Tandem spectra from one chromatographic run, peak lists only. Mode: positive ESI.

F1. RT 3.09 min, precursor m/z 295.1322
120.081,100%
103.055,21%
180.101,21%
121.066,19%
202.110,19%
145.051,17%
143.093,15%
121.086,12%
175.088,11%
123.117,10%

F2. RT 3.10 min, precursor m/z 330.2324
116.106,100%
204.110,21%
155.134,19%
123.118,18%
115.043,17%
287.147,17%
95.082,16%
142.126,16%
246.140,16%
117.115,16%

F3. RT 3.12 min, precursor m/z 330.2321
116.108,100%
142.127,24%
123.116,22%
149.058,16%
145.050,15%
115.041,14%
110.098,14%
228.931,14%
51.043,13%
66.066,12%

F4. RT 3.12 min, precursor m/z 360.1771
245.111,100%
342.159,48%
316.181,30%
217.041,22%
203.062,20%
231.096,20%
190.053,17%
159.819,17%
217.080,17%
226.112,16%

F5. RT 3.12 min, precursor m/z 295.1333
120.084,100%
145.050,81%
102.094,81%
123.121,72%
143.096,47%
99.047,36%
93.057,27%
144.071,26%
202.106,25%
159.073,25%

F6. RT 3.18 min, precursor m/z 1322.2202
943.997,100%
419.194,38%
402.190,34%
329.227,30%
944.988,30%
736.267,29%
812.889,29%
1094.488,27%
937.797,27%
949.677,27%

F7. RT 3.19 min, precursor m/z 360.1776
245.108,100%
316.181,80%
342.162,43%
204.071,41%
203.061,31%
360.174,26%
317.181,22%
246.113,21%
189.048,18%
286.099,15%

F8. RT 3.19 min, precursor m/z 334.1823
120.057,100%
122.055,27%
115.041,16%
121.073,12%
123.117,12%
92.031,10%
121.054,10%
163.068,10%
95.088,8%
180.004,8%

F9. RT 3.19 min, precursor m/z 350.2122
202.109,100%
143.097,56%
145.047,52%
216.119,49%
123.117,42%
149.137,42%
324.208,41%
98.977,32%
102.104,32%
159.067,32%

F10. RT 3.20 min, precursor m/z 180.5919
136.050,100%
163.066,80%
171.066,59%
135.046,55%
104.007,54%
132.025,53%
174.054,52%
175.030,51%
141.958,47%
110.035,45%

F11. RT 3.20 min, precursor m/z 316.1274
166.078,100%
165.066,73%
201.049,53%
119.085,34%
135.941,34%
165.974,32%
107.046,32%
158.020,32%
167.075,32%
268.091,32%

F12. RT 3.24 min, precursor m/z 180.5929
148.054,100%
163.067,64%
128.050,61%
135.048,47%
175.064,45%
136.055,37%
174.064,34%
132.026,32%
116.050,27%
161.029,27%

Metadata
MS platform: maXis
Preparation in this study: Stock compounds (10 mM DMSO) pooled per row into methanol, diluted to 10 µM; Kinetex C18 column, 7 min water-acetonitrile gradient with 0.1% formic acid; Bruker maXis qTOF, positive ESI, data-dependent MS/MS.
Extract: methanol
Dose: 10 µM
Run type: standard
Study: NIH Pharmacologically Active Library
